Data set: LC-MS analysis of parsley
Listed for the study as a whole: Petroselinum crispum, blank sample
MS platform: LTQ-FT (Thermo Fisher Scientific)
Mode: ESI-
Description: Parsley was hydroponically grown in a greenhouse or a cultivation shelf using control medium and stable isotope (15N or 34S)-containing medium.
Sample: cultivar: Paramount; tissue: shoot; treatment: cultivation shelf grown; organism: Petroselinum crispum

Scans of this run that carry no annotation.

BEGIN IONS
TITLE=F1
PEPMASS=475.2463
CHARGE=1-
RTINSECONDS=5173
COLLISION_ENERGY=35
457.3883 999
460.3877 591
431.4176 512
428.8495 433
403.0487 404
459.5435 353
429.4835 341
269.1440 221
439.9869 200
461.2083 196
413.4023 191
458.2728 185
296.9477 153
419.2955 143
433.2016 143
415.5065 130
439.1160 103
405.2490 98
347.1360 94
412.4891 70
345.0596 67
222.0552 61
END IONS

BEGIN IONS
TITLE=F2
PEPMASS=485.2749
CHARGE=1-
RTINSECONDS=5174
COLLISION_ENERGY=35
469.3047 999
428.4452 493
429.3194 460
470.1539 450
421.4789 431
441.2079 340
280.1825 311
467.4029 308
439.2024 264
466.5018 251
249.1255 205
448.6573 176
277.1022 152
381.2177 144
311.3778 119
455.1838 115
409.2381 108
440.2906 97
349.1482 94
422.2564 91
304.3001 79
224.1192 71
END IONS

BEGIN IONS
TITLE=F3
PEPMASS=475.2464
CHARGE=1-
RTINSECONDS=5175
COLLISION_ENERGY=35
459.3590 999
457.3200 557
429.1172 477
268.9818 340
333.4134 334
278.9278 322
430.1837 267
431.1410 236
221.2229 233
460.1513 221
221.9158 197
315.1858 163
458.2457 154
335.9265 154
325.8169 150
324.1302 131
343.1652 120
325.0613 119
470.8061 118
365.4189 111
285.3072 99
396.4837 95
END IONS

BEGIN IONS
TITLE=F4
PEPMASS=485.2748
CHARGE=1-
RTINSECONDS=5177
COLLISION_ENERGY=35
469.1935 999
470.4362 791
439.1434 600
280.3308 513
429.4465 358
386.4324 211
467.4269 209
449.3503 194
249.2069 191
295.1714 172
427.7293 164
395.3280 153
466.7600 138
277.0631 135
423.3918 135
441.2876 134
468.5732 123
306.3680 122
313.2217 96
231.2067 91
266.1011 87
436.2705 87
END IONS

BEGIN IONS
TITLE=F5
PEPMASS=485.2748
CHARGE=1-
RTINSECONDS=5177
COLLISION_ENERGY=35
469.3719 999
440.2365 977
428.2608 850
470.4988 802
280.2218 681
448.1232 537
429.2960 401
422.4667 384
450.2686 345
467.8092 324
421.4310 270
430.2478 188
423.7121 145
389.7003 142
412.9428 136
248.0007 116
249.1721 115
297.0642 114
281.2466 96
182.9927 96
471.4548 91
156.9803 82
END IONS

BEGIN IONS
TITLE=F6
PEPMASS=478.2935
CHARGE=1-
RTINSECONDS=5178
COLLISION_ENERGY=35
214.0741 999
461.4475 886
196.0402 748
462.4992 691
459.5096 591
417.3695 328
460.4758 280
431.9640 245
394.1033 236
444.4311 230
329.7930 162
433.2821 161
421.9399 157
443.1413 149
253.0118 133
136.0419 125
326.1539 115
450.5038 109
449.3251 105
267.3042 98
393.1421 96
398.3412 96
END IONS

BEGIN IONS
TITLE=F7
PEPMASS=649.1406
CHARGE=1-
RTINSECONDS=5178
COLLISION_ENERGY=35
605.2850 999
631.1823 244
613.5148 112
614.3328 101
639.3276 52
481.4103 49
340.9097 46
475.2839 41
END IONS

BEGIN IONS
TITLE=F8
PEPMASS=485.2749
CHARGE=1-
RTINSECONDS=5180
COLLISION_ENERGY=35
469.4202 999
470.4535 549
421.4644 500
249.2650 445
467.5536 402
440.4564 345
280.1977 270
441.4658 246
428.2790 208
471.3946 192
422.3684 183
387.7007 170
466.3545 168
276.8216 160
449.2542 151
455.3552 150
330.3091 142
296.9824 124
413.3555 122
438.7224 121
417.1178 105
437.7568 101
END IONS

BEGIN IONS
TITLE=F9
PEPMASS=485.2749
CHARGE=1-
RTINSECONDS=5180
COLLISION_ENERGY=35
469.4553 999
470.3847 867
429.3784 642
471.5042 322
467.3432 304
428.3977 293
427.3673 205
440.1719 202
280.2256 193
422.7052 175
384.2968 158
450.0870 152
376.2280 127
468.3237 89
430.0751 87
443.2979 80
400.0108 71
441.4994 69
387.2225 68
327.0339 59
476.8341 58
455.4570 53
END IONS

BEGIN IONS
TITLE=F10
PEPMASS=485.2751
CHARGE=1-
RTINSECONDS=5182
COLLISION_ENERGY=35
469.2608 999
470.3293 813
422.4856 648
421.3609 621
438.9958 559
429.3983 477
467.3028 277
281.3291 247
423.3164 237
441.3173 228
280.1213 226
449.4296 170
430.4382 151
442.3657 131
249.2118 127
232.9129 104
448.0518 97
411.3008 94
455.8076 89
401.3923 87
162.8314 65
413.3484 63
END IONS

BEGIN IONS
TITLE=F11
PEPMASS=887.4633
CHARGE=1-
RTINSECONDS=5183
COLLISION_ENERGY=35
879.4705 999
851.1885 657
869.6901 540
741.6928 458
644.3591 436
868.6778 397
555.1507 350
800.4731 338
689.8503 251
841.3134 244
463.4626 200
571.2906 190
852.0547 168
819.5096 136
725.2918 119
658.9555 113
823.7840 112
471.2307 100
555.9886 99
658.1590 91
643.3542 85
860.1351 85
END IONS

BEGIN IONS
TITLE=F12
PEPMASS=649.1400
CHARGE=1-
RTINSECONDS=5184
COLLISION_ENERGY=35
605.2300 999
631.1105 119
606.2557 84
593.3840 81
604.0156 60
293.0664 59
465.6881 50
399.4042 42
END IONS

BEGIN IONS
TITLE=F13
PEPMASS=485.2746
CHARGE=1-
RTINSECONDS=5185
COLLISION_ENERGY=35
469.3648 999
421.3481 691
470.3471 613
429.4047 564
467.5285 515
280.1068 474
439.1290 351
449.3258 297
281.1830 262
277.2608 220
428.3193 219
422.4735 196
471.7208 175
423.2780 143
441.3907 142
455.3682 142
413.2335 136
386.2487 118
151.9487 116
448.3673 109
249.2910 106
366.6550 99
END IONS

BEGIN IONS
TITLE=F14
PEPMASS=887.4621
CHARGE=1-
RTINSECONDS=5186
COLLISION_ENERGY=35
841.3773 999
675.3681 723
851.4755 663
757.5799 567
531.7048 236
543.5734 233
787.4697 199
455.0865 178
868.3278 166
737.1578 147
795.1684 146
671.5443 146
732.0901 132
842.8179 132
607.3638 91
742.6248 84
312.8265 75
END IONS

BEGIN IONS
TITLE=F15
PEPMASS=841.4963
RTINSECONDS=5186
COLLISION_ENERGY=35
823.3359 999
628.8154 616
553.2100 588
755.0429 570
584.8987 525
797.6540 519
581.3155 448
675.4080 423
555.2269 414
298.0430 409
563.4016 337
795.3929 329
397.1063 328
276.8960 316
777.3146 295
305.1605 290
796.7108 278
549.3732 241
482.9100 236
794.7811 188
565.1438 177
706.9272 170
END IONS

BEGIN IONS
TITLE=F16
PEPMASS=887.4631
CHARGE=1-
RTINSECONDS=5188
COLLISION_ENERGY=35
841.4955 999
869.2177 851
698.2871 809
661.7256 453
359.3638 420
851.7912 388
843.3841 365
803.0471 355
851.0334 308
761.8442 262
321.1290 258
821.3192 228
459.0916 182
823.8050 127
465.5579 123
581.4813 101
819.6801 69
613.4966 69
503.3303 50
END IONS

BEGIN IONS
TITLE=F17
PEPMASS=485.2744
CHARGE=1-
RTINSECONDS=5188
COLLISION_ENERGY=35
469.4542 999
470.5227 826
439.2298 632
429.3833 382
421.4194 367
428.4042 352
422.2973 306
280.1965 290
276.9514 283
449.2813 262
467.4165 255
423.1382 252
441.2244 252
427.4126 242
431.4351 222
448.3813 159
327.2693 158
319.2212 131
423.7506 130
371.2921 129
415.7743 110
312.2447 88
END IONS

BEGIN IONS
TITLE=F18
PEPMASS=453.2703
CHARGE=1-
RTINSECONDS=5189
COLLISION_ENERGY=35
407.4023 999
END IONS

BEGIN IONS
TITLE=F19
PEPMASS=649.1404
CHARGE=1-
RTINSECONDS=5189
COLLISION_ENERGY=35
605.1473 999
630.9206 180
625.5641 75
529.4851 60
269.0847 60
603.0624 58
465.1735 57
295.1331 57
631.8537 44
END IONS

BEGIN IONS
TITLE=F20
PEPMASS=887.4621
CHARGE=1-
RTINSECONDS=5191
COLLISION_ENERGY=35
841.3181 999
851.7139 431
803.4528 388
843.6212 250
869.6875 184
661.6354 159
757.0406 128
557.2405 128
725.5043 128
745.2474 112
657.0479 100
755.2132 98
524.9853 81
554.9841 76
707.3068 75
461.0403 71
795.1127 69
829.6346 64
687.5550 61
663.4529 51
305.7988 51
560.6609 50
END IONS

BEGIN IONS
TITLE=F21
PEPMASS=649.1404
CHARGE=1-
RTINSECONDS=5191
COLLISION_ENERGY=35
605.1185 999
612.9996 78
631.5179 72
295.2894 54
551.2166 51
574.8029 51
416.3220 46
605.8224 42
END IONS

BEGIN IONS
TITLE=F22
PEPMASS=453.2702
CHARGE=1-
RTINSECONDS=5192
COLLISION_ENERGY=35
407.3557 999
END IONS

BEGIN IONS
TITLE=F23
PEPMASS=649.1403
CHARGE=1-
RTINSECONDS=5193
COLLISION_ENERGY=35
605.1644 999
631.4301 172
632.6091 72
630.7973 61
475.2498 47
484.5169 40
END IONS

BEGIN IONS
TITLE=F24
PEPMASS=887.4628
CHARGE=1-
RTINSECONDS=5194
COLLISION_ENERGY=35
841.2520 999
556.0668 792
735.9854 682
851.8300 639
724.5471 584
843.5090 569
625.6623 562
556.9379 433
715.6245 398
471.5457 364
869.6592 328
763.3867 284
868.5848 260
591.9308 207
617.4666 163
857.5965 139
864.5449 124
849.9815 105
781.8798 102
END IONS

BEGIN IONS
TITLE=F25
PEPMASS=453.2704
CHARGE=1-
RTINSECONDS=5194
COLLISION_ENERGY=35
407.3622 999
435.0379 51
END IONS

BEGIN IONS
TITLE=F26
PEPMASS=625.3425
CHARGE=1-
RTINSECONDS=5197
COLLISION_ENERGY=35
579.1191 999
593.3643 333
607.3690 304
538.6265 194
506.2958 155
294.0986 98
555.2557 93
505.4835 78
610.6157 75
579.9504 72
560.7031 63
604.8793 63
551.3213 57
540.5588 57
557.2964 51
566.7490 51
373.1734 44
563.4219 42
479.4125 42
539.4525 41
END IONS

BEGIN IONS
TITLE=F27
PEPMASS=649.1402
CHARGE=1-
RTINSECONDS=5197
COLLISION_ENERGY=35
605.2217 999
603.5860 122
631.7621 100
602.6534 82
639.5980 58
409.7556 54
547.7624 52
549.7444 52
END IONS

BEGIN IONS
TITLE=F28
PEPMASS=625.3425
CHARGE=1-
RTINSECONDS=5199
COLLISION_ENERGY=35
579.3225 999
593.4074 224
506.3781 208
538.7125 189
447.0723 168
607.4789 168
581.3008 156
557.2545 145
587.3212 132
507.5438 127
249.1582 115
505.0582 106
293.1135 89
427.5165 87
594.5572 73
452.1400 60
445.5188 58
618.9731 53
343.0054 42
371.4487 42
431.2111 42
583.4556 41
END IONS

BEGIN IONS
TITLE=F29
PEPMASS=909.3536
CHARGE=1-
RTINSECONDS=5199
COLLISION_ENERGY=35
862.6884 999
615.3679 514
763.4592 500
797.5763 481
600.5698 397
890.7383 289
565.1702 285
804.9929 266
751.3270 265
665.4341 262
626.0629 203
877.3264 193
609.0956 192
747.3138 177
256.1402 167
845.4258 153
803.5021 147
487.2305 144
727.7291 122
861.7028 116
824.8942 103
821.6639 74
END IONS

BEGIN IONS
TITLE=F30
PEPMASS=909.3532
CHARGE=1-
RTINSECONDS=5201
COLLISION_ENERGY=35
889.0604 999
891.5054 886
576.9149 819
767.3947 556
890.4814 401
616.0767 383
811.7560 343
572.5094 289
862.7718 254
872.9843 237
579.1479 234
556.1462 234
629.8892 228
887.7305 174
701.5353 168
844.9511 161
825.1644 127
578.1545 103
863.3768 75
END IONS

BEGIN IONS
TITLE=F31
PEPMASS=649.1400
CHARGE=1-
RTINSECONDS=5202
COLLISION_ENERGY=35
605.2543 999
631.3865 192
381.3817 82
603.1432 78
530.7838 77
613.8227 68
603.8148 58
310.3326 52
556.7693 52
635.3599 45
596.0778 44
630.6072 42
END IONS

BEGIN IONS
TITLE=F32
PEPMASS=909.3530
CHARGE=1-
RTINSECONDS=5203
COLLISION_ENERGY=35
845.0458 999
739.3823 760
617.3779 686
858.2773 587
642.8986 526
649.4229 497
531.0015 443
863.0158 441
585.2311 439
469.3704 412
876.7328 400
863.9311 398
824.9610 396
890.7858 280
873.2940 243
614.6684 236
453.4537 220
780.9583 155
819.3253 146
657.8154 142
528.3516 133
888.8038 117
END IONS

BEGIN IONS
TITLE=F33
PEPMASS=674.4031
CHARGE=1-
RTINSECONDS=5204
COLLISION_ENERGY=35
215.2018 999
476.4150 570
629.7933 66
526.2390 58
328.4037 40
587.9687 40
END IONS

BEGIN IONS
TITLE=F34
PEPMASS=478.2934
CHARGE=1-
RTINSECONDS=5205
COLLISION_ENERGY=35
281.3001 999
END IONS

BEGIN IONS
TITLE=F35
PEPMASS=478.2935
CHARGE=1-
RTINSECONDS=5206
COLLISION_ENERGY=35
281.2723 999
END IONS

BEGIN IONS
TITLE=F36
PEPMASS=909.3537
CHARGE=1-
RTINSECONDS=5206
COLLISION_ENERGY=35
891.8237 999
728.5547 790
825.1801 716
890.6317 609
845.0292 499
866.7924 470
565.3777 360
692.6860 326
864.6536 310
865.8519 271
458.8358 242
729.5026 225
311.1625 221
716.9882 209
789.5755 178
721.1870 160
839.6969 156
811.6326 155
672.5692 154
775.4121 130
617.4020 100
313.3850 87
END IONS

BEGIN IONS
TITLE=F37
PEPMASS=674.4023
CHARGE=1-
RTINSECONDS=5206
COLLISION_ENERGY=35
215.0897 999
279.3161 969
476.4178 565
628.1223 57
412.1677 42
394.4382 42
END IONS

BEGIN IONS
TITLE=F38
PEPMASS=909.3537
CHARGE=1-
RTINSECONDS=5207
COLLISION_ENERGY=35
589.1969 999
892.4153 826
875.4073 550
891.4917 424
570.1260 356
585.3165 326
826.1452 272
463.3572 180
377.2736 152
267.1846 136
864.2239 135
852.2963 84
831.5090 67
849.7620 56
792.9976 51
813.3754 51
END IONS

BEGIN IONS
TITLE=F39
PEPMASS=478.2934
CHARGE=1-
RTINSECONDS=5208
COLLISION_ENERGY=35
281.2710 999
END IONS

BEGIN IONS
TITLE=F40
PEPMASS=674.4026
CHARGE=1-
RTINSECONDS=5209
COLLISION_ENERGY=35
279.3274 999
215.2111 850
476.3888 419
412.2561 42
656.9539 40
END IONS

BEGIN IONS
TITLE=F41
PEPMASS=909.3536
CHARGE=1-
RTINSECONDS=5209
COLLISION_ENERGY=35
825.0807 999
845.1722 533
478.5591 479
879.6138 457
503.9340 429
794.5651 391
847.1311 360
891.9520 341
647.0532 312
864.2621 307
460.4310 291
463.5681 247
890.7813 240
701.2238 211
820.3615 177
874.0339 163
412.9830 142
872.7769 133
813.6806 131
880.3037 130
884.7884 105
758.3996 92
END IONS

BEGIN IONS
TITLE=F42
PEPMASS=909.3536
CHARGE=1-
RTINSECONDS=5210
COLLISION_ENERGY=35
863.7284 999
636.4875 524
458.4597 392
569.2513 369
758.1549 274
659.7543 274
579.4005 269
621.3590 265
859.4515 231
892.6534 216
699.4182 196
710.4385 188
393.3181 182
625.3124 173
735.3385 143
823.6163 141
864.4383 140
807.6537 113
873.9475 112
383.1631 99
813.3819 98
865.2704 73
END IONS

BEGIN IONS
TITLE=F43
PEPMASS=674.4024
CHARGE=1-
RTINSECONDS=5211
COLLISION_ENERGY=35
279.2599 999
215.1843 853
476.3705 469
END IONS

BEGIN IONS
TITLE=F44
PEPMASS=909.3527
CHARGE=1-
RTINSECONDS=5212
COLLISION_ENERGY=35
891.4854 999
862.7922 818
729.5314 782
845.0246 637
824.9857 556
905.9014 445
865.7772 383
624.2046 370
751.7804 345
611.6131 320
851.5518 220
556.3989 201
755.1445 201
625.5568 184
807.4678 157
575.3295 123
685.4947 113
596.4848 112
821.3770 110
637.2322 102
750.6660 91
END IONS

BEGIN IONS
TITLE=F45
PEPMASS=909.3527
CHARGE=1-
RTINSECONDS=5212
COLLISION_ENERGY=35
865.5056 999
579.4851 761
892.6119 717
580.1682 647
804.9398 535
779.8116 532
373.3840 507
546.4803 489
264.0307 474
491.6952 430
895.4516 422
792.2064 386
487.8856 369
448.4871 362
676.0668 362
811.6669 352
607.2928 319
845.9219 284
863.8206 268
788.3741 165
842.6667 157
688.0103 99
END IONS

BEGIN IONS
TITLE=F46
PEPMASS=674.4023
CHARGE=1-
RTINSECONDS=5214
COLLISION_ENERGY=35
215.1660 999
279.3113 972
476.4153 467
END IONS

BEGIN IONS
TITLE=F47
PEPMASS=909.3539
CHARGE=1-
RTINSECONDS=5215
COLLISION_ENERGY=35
891.2048 999
825.3162 335
633.7898 229
708.3017 185
701.9820 177
865.6887 160
735.6404 159
855.8347 153
848.1402 138
818.8910 122
693.7054 108
863.9617 94
845.0496 83
728.3141 81
783.4857 73
489.4022 63
682.4022 62
649.4428 47
733.6185 47
455.0470 47
537.1934 43
727.5273 41
END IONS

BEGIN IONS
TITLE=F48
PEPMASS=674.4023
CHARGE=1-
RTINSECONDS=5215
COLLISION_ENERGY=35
215.1301 999
279.2441 599
280.2571 346
216.1764 298
476.2966 268
477.4394 230
459.4696 76
629.3085 62
394.2932 50
412.3532 48
657.4368 48
587.2974 45
END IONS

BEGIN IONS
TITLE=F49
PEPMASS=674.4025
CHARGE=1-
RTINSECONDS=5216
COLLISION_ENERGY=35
215.1134 999
279.3446 884
476.4181 351
656.0488 55
628.3068 43
END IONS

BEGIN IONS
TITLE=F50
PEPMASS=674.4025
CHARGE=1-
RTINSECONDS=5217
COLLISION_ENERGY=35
279.2756 999
215.1030 960
216.1388 475
476.3630 259
629.3777 201
477.2776 189
631.7615 102
487.1689 96
393.4263 61
630.9128 59
412.3225 50
459.5578 48
338.9977 42
END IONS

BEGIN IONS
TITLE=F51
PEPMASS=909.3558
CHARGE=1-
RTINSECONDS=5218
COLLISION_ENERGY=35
822.6810 999
735.4256 749
294.2392 614
493.4237 500
857.1889 493
761.0320 440
851.7349 431
547.8299 344
892.3340 322
461.3320 320
439.3339 304
741.0703 281
617.6548 267
890.9252 264
630.1438 241
873.2494 238
654.0300 210
623.1907 210
747.7325 194
781.9747 188
844.8874 185
805.1152 174
END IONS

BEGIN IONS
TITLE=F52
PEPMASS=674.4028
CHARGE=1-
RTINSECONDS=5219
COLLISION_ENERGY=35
279.3416 999
215.1934 956
476.3872 498
656.0709 60
412.3502 60
630.3417 53
END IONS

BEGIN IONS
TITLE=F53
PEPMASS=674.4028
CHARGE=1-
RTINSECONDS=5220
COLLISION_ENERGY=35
215.1714 999
279.2192 776
476.2918 303
216.1669 293
477.4137 231
629.2963 231
628.4920 100
631.2012 66
393.2878 61
643.5215 52
448.2786 45
590.5609 44
609.4407 40
END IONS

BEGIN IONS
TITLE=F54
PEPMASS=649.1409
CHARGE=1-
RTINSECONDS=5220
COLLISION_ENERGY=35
605.2781 999
631.3401 125
553.4358 62
204.8104 51
593.7727 49
589.4314 44
END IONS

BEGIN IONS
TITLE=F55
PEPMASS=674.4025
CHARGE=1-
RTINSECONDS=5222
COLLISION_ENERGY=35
215.1051 999
279.2388 980
476.3914 583
394.2783 60
630.3920 56
656.2938 55
637.7849 47
627.8096 44
458.4575 41
END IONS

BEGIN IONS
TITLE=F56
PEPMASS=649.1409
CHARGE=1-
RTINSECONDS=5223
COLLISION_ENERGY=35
605.2330 999
631.6730 149
573.6708 85
473.4140 73
595.4236 71
628.9116 70
556.5524 66
592.3869 61
634.9568 57
367.1612 55
548.2864 52
565.0289 51
475.3390 49
581.8428 48
413.0051 46
612.4025 41
603.3702 40
END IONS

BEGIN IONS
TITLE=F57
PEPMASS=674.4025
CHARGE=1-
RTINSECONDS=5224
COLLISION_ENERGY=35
215.1045 999
279.2715 783
476.4614 398
475.8513 69
655.9402 49
END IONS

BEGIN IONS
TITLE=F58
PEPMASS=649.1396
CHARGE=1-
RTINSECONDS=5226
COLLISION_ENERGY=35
605.3134 999
631.4283 92
577.5036 84
551.2198 83
575.0728 59
585.3000 56
329.3502 41
END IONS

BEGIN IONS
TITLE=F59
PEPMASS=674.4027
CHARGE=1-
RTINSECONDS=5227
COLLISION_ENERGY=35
279.2599 999
215.1427 921
476.4159 580
412.2294 172
628.1086 155
606.5250 117
667.1627 96
630.1711 92
572.5461 65
275.9491 60
602.5571 60
582.7154 45
END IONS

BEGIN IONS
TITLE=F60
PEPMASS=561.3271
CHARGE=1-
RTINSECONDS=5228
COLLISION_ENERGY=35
515.3677 999
279.2689 588
499.4647 164
544.6028 115
300.9510 100
513.0811 80
543.4598 66
381.3484 48
539.0361 47
541.1863 42
END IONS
